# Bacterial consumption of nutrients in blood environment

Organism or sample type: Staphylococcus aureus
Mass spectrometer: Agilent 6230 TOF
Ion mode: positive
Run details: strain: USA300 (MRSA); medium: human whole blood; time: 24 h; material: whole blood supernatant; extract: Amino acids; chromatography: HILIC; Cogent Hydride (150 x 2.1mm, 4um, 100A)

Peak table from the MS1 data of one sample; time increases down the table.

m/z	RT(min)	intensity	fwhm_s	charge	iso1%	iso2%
69.984	12.47	8.6e3	37	-	-	-
205.562	12.47	8.3e3	10	-	-	-
216.084	12.49	1.2e4	15	-	-	-
354.274	12.49	9.1e3	8	-	-	-
112.553	12.51	1.6e4	13	-	-	-
361.065	12.51	9.7e3	21	-	-	-
329.972	12.51	8.2e3	5	-	-	-
377.049	12.51	8.2e3	16	-	-	-
339.037	12.51	7.0e3	18	-	-	-
149.578	12.52	1.1e4	35	-	-	-
263.184	12.52	6.6e3	9	-	-	-
118.536	12.54	1.3e4	19	-	-	-
113.107	12.54	1.1e4	9	-	-	-
360.693	12.54	1.0e4	14	2	55	-
291.113	12.54	6.6e3	10	-	-	-
283.036	12.54	6.4e3	10	-	-	-
333.027	12.56	1.5e4	25	-	-	-
278.035	12.56	1.4e4	33	-	-	-
133.560	12.56	7.8e3	19	-	-	-
388.000	12.56	7.2e3	23	-	-	-
295.048	12.57	1.1e4	7	-	-	-
113.045	12.57	9.8e3	35	-	-	-
241.206	12.57	7.6e3	8	-	-	-
196.043	12.59	8.4e3	7	-	-	-
159.074	12.59	6.4e3	17	-	-	-
218.071	12.59	6.3e3	8	-	-	-
285.114	12.61	1.1e4	39	-	-	-
327.072	12.61	9.7e3	7	-	-	-
361.059	12.61	7.6e3	6	-	-	-
145.003	12.62	1.1e4	13	-	-	-
182.990	12.62	1.1e4	19	-	-	-
329.973	12.62	6.7e3	4	-	-	-
293.047	12.64	9.8e3	14	-	-	-
339.040	12.64	6.8e3	12	-	-	-
333.035	12.66	1.8e4	29	-	-	-
354.272	12.66	8.3e3	4	-	-	-
340.044	12.66	6.5e3	8	-	-	-
273.160	12.67	7.6e3	11	-	-	-
61.030	12.69	3.3e4	34	-	-	-
215.099	12.69	1.4e4	6	-	-	-
171.081	12.69	7.5e3	5	-	-	-
285.024	12.69	6.9e3	16	-	-	-
233.100	12.72	1.1e4	7	-	-	-
237.007	12.72	9.0e3	14	-	-	-
354.058	12.72	7.2e3	14	-	-	-
357.058	12.72	6.5e3	16	-	-	-
113.106	12.74	1.6e4	31	-	-	-
89.105	12.76	2.9e4	10	-	-	-
316.689	12.77	9.2e3	6	-	-	-
318.024	12.77	8.5e3	50	-	-	-
233.972	12.79	8.8e3	29	-	-	-
196.086	12.81	1.1e4	7	-	-	-
223.201	12.81	1.0e4	10	-	-	-
133.584	12.82	3.4e4	8	-	-	-
266.165	12.82	3.0e4	10	-	-	-
322.191	12.82	1.2e4	9	-	-	-
274.997	12.84	1.4e4	41	-	-	-
182.114	12.84	1.4e4	8	-	-	-
222.102	12.84	1.0e4	6	-	-	-
256.118	12.84	6.3e3	6	-	-	-
369.067	12.86	3.5e4	36	-	-	-
237.091	12.86	1.6e4	15	-	-	-
277.000	12.86	1.4e4	20	-	-	-
170.068	12.86	1.1e4	17	-	-	-
206.167	12.86	8.9e3	11	-	-	-
202.194	12.86	8.1e3	7	-	-	-
350.054	12.87	2.3e4	34	1	23	-
58.065	12.87	1.5e4	17	-	-	-
270.108	12.87	1.1e4	35	-	-	-
337.044	12.87	7.5e3	17	-	-	-
293.044	12.89	1.3e4	33	-	-	-
295.042	12.89	1.1e4	30	-	-	-
171.076	12.89	1.0e4	14	-	-	-
285.030	12.89	9.9e3	12	-	-	-
313.008	12.89	9.1e3	11	-	-	-
343.063	12.89	8.0e3	15	-	-	-
235.966	12.89	7.9e3	29	-	-	-
371.076	12.89	7.4e3	20	-	-	-
372.022	12.89	7.1e3	14	-	-	-
335.035	12.91	2.8e4	45	-	-	-
328.965	12.91	2.6e4	29	1	22	-
387.006	12.91	2.5e4	42	-	-	-
211.091	12.91	2.5e4	221	-	-	-
210.094	12.91	2.2e4	55	-	-	-
369.990	12.91	2.0e4	36	-	-	-
367.069	12.91	1.8e4	35	-	-	-
129.027	12.91	1.5e4	13	-	-	-
310.049	12.91	1.3e4	26	-	-	-
233.091	12.91	1.3e4	7	-	-	-
94.590	12.91	1.3e4	9	-	-	-
189.058	12.91	1.1e4	21	-	-	-
389.038	12.91	1.0e4	12	-	-	-
283.033	12.91	1.0e4	26	-	-	-
340.049	12.91	9.7e3	22	-	-	-
182.993	12.91	8.8e3	15	-	-	-
265.179	12.91	8.1e3	12	-	-	-
307.036	12.91	8.0e3	35	-	-	-
298.017	12.91	7.8e3	14	-	-	-
319.142	12.91	7.5e3	4	-	-	-
370.060	12.91	7.2e3	19	-	-	-
